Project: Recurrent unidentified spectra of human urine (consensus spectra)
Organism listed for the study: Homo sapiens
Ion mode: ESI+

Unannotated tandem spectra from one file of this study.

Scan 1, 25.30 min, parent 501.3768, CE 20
mz,intensity
52.050,3
71.994,3
85.931,2
127.027,3
163.096,3
175.976,2
195.002,2
257.000,2
259.849,3
339.932,3
368.831,4
370.302,3
458.255,3
501.377,100

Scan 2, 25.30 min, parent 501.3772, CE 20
mz,intensity
85.975,3
112.129,2
114.090,3
122.892,2
174.180,3
178.229,4
382.146,3
452.703,2
501.377,100

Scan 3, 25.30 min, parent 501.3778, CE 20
mz,intensity
55.920,2
90.977,2
94.130,1
117.867,2
202.987,1
239.775,2
269.088,1
385.854,2
391.709,1
413.034,2
423.517,1
485.867,2
498.359,2
501.377,100

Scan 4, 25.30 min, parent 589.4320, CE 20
mz,intensity
62.950,3
137.011,3
192.014,3
251.198,3
258.926,3
293.683,3
293.907,3
297.899,3
309.823,3
326.084,3
359.130,3
526.137,3
572.951,3
589.430,100

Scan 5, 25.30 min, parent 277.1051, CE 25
mz,intensity
80.948,10
90.977,6
107.967,6
109.015,2
173.078,7
178.225,9
196.093,4
212.977,11
248.738,4
251.158,4
253.863,9
256.939,4
259.116,6
277.105,100

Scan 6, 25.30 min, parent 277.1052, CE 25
mz,intensity
80.948,12
141.860,5
173.078,5
212.978,13
230.988,7
235.993,13
241.126,4
254.005,7
277.105,100

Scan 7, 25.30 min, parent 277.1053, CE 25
mz,intensity
76.936,7
78.091,7
143.016,7
144.978,7
178.008,5
212.977,8
231.899,5
247.807,4
247.859,6
256.259,6
263.045,6
277.105,100

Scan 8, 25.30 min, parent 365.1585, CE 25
mz,intensity
56.001,2
76.905,2
80.948,4
84.046,1
90.977,4
184.890,2
228.883,2
271.056,2
297.861,2
350.153,2
365.158,100

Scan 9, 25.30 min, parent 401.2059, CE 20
mz,intensity
79.103,1
117.853,1
140.923,1
163.820,1
188.241,1
222.277,1
312.718,1
342.997,1
352.677,4
401.207,100

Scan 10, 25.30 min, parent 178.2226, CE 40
mz,intensity
70.065,86
73.028,68
80.049,68
88.022,83
91.054,79
95.899,60
96.896,100
108.081,55
109.076,55
127.980,76
132.959,61
135.092,75
136.087,71
137.107,60

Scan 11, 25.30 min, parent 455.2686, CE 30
mz,intensity
80.948,13
82.945,7
87.072,6
90.977,45
162.173,6
178.225,9
185.013,7
203.023,40
221.033,9
251.899,7
297.138,27
315.148,100
333.159,31
338.164,19

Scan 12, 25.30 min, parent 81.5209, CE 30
mz,intensity
54.034,2
56.965,100
74.976,1
79.018,4

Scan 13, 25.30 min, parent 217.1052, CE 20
mz,intensity
152.939,1
175.955,1
217.105,100

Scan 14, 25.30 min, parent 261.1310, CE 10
mz,intensity
261.131,100

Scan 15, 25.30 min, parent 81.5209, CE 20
mz,intensity
54.034,2
56.965,100
70.013,9
74.976,2
79.018,24
79.054,2

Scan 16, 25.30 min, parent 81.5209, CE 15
mz,intensity
54.034,1
56.965,100
70.013,1
74.976,1
79.018,7

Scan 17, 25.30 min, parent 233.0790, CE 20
mz,intensity
84.960,12
96.922,8
163.028,16
175.131,10
181.039,11
182.011,8
186.044,8
203.012,8
204.055,10
207.054,26
209.979,13
212.922,13
230.070,12
233.079,100

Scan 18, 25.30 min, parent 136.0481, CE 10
mz,intensity
91.054,1
92.049,1
111.968,1
124.039,1
136.048,100

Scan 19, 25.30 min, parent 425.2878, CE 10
mz,intensity
425.288,100

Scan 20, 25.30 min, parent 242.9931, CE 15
mz,intensity
90.977,5
106.951,2
160.949,4
174.006,12
178.960,24
184.028,1
184.889,49
201.976,13
202.001,6
202.038,2
205.016,3
207.016,100
220.011,5
242.992,3

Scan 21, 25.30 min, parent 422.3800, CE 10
mz,intensity
89.060,2
133.085,2
195.121,100
377.323,18
422.380,79

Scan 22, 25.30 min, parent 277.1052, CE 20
mz,intensity
80.948,1
178.226,4
233.957,2
253.862,1
277.105,100

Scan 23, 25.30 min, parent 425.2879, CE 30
mz,intensity
425.288,100

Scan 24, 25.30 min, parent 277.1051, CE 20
mz,intensity
80.948,3
90.977,1
212.978,3
253.863,2
277.105,100

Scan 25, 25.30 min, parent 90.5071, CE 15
mz,intensity
57.935,1
72.044,2
72.081,2
73.048,4
73.065,1
78.999,5
88.004,100

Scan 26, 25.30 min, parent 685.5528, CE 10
mz,intensity
114.065,1
227.200,1
429.088,1
430.089,1
685.552,100

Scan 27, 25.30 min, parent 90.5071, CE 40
mz,intensity
56.965,3
57.935,100
65.039,4
72.044,2
73.048,2
74.938,6
75.945,2
84.946,2

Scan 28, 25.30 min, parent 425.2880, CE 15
mz,intensity
425.288,100

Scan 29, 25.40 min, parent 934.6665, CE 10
mz,intensity
89.055,1
133.081,3
177.108,3
221.134,1
265.160,1
283.259,19
284.263,1
309.187,1
353.213,1
397.240,1
415.339,2
917.640,8
918.643,1
934.664,100

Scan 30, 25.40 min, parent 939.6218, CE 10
mz,intensity
939.621,100

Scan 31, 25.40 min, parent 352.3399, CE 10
mz,intensity
114.067,9
282.894,5
284.814,7
310.818,12
310.876,4
311.816,8
311.912,4
328.828,11
328.887,7
329.324,34
329.828,10
329.923,6
330.124,3
352.340,100

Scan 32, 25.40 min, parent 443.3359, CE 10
mz,intensity
96.042,2
99.011,2
118.154,2
207.117,2
226.952,9
249.820,1
306.896,7
307.894,2
312.841,2
396.759,2
401.771,2
420.749,2
441.157,2
443.336,100

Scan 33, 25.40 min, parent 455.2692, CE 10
mz,intensity
110.969,1
306.895,13
307.893,12
315.148,4
372.787,2
373.793,2
390.802,3
391.798,2
413.762,4
414.761,4
431.772,4
432.770,4
443.107,1
455.269,100

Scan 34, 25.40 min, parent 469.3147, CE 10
mz,intensity
79.067,5
127.050,5
134.008,5
220.866,5
223.859,5
306.852,5
380.979,5
399.720,5
400.807,6
401.806,6
410.926,4
417.898,5
433.692,4
469.314,100

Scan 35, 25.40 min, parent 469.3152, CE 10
mz,intensity
232.083,3
243.105,2
263.212,4
362.176,4
409.690,3
431.242,4
469.315,100

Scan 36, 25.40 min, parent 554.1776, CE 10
mz,intensity
51.075,1
52.049,2
143.016,1
223.064,13
223.984,2
297.082,3
355.072,3
356.706,2
371.102,100
372.102,2
449.333,2
496.287,1
519.143,3
551.794,2

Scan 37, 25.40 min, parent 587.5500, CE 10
mz,intensity
69.960,2
95.995,2
138.166,2
194.035,2
300.101,2
317.990,2
398.801,2
398.829,2
412.845,2
422.818,2
429.936,3
460.171,2
529.389,2
587.549,100

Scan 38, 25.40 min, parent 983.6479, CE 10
mz,intensity
982.700,1
982.708,1
982.805,1
983.646,100

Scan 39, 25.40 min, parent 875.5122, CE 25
mz,intensity
59.060,19
81.069,14
89.059,28
133.085,19
184.072,89
277.216,15
278.219,17
283.018,18
283.262,26
284.266,20
298.992,14
311.294,54
312.297,12
875.513,100

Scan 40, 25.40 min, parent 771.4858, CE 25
mz,intensity
85.097,15
89.055,100
114.062,63
133.082,90
177.109,43
178.228,80
283.261,16
686.381,18

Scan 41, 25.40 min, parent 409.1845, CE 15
mz,intensity
80.948,2
90.977,2
107.967,2
130.137,2
153.972,2
228.896,2
241.905,2
262.049,2
288.924,2
344.799,4
379.376,2
381.128,2
385.138,2
409.184,100

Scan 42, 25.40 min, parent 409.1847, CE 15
mz,intensity
67.940,1
73.922,1
80.948,1
107.967,2
185.228,1
220.935,3
260.033,1
340.865,2
344.797,2
345.794,1
362.806,2
368.425,1
386.954,1
409.184,100

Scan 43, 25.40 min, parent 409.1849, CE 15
mz,intensity
80.948,5
90.977,4
91.871,4
107.967,5
116.143,4
152.822,4
209.210,3
220.934,4
228.151,4
276.304,4
278.893,5
344.797,8
377.156,4
409.184,100

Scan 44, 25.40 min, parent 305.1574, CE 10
mz,intensity
305.157,100

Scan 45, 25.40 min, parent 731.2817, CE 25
mz,intensity
281.106,4
297.102,3
325.096,4
367.107,3
385.118,35
403.128,100
421.140,5
431.124,3
445.139,4
459.119,4
471.119,11
543.138,4
555.248,23
561.150,3

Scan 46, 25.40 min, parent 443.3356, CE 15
mz,intensity
54.071,2
55.986,3
70.995,2
87.940,2
90.977,8
100.085,2
107.967,4
117.086,5
226.952,11
236.928,4
306.896,7
409.716,4
443.337,100

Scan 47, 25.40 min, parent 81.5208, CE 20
mz,intensity
50.013,2
56.965,100
79.018,2
79.054,3

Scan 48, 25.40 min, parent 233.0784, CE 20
mz,intensity
57.992,3
74.986,3
96.922,4
114.990,4
116.972,3
145.017,5
163.028,11
175.131,7
181.090,3
189.044,7
207.054,10
209.979,8
215.089,6
233.079,100

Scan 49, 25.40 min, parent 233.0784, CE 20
mz,intensity
62.911,5
68.999,4
85.992,5
96.922,5
151.125,4
178.226,13
181.038,6
207.054,6
214.220,5
215.089,6
224.249,5
226.865,5
230.070,5
233.079,100

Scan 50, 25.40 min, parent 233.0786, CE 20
mz,intensity
59.001,2
65.993,4
69.011,5
126.133,2
163.028,8
175.131,5
178.228,11
181.038,5
198.940,2
204.055,8
207.054,10
209.979,6
215.089,6
233.079,100

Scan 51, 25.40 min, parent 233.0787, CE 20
mz,intensity
163.028,6
186.119,5
188.002,5
189.043,6
207.055,5
209.979,7
214.010,5
215.089,9
233.079,100

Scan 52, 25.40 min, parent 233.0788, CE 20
mz,intensity
50.920,3
52.064,3
78.107,4
96.922,7
108.944,4
157.035,5
181.038,7
198.981,4
207.054,9
209.980,4
215.089,4
233.079,100

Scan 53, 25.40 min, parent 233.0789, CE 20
mz,intensity
68.968,3
84.960,4
102.971,3
128.898,2
128.940,2
144.052,3
163.028,11
189.044,9
194.831,2
194.911,5
207.055,8
210.051,2
215.090,9
233.079,100

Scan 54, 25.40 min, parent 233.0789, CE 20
mz,intensity
96.922,4
153.029,5
163.028,16
177.130,4
187.883,4
189.044,6
194.911,5
207.055,8
210.899,5
212.028,3
215.090,5
229.954,3
233.079,100

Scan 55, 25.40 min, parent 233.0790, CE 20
mz,intensity
59.948,3
84.960,6
89.982,3
145.017,4
153.029,7
163.028,10
189.044,5
194.911,5
204.055,4
207.054,9
209.979,5
210.899,5
215.089,6
233.079,100

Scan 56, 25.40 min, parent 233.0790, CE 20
mz,intensity
84.960,4
145.018,4
153.029,6
163.028,12
182.011,3
189.044,5
194.912,5
203.012,5
207.055,12
209.979,7
210.900,6
212.922,4
215.089,6
233.079,100

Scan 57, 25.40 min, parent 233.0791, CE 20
mz,intensity
96.922,6
145.018,6
163.028,13
164.037,4
176.820,6
176.901,5
177.910,3
189.043,6
192.143,6
206.193,6
215.089,8
233.079,100

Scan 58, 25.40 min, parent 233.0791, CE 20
mz,intensity
63.914,3
84.960,5
96.922,5
143.001,4
153.029,7
163.028,14
183.088,4
189.044,5
194.912,5
207.055,15
209.979,6
210.899,4
215.090,4
233.079,100

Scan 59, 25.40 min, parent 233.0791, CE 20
mz,intensity
80.938,3
140.072,3
145.018,6
153.029,13
163.028,10
175.132,4
189.044,9
194.912,8
207.054,7
209.979,5
210.899,5
212.923,4
221.754,4
233.079,100

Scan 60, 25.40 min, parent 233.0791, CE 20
mz,intensity
84.960,4
96.922,5
153.029,9
153.074,5
163.028,16
175.132,4
176.901,4
187.883,8
189.044,5
194.912,5
207.055,5
210.899,14
215.090,4
233.079,100
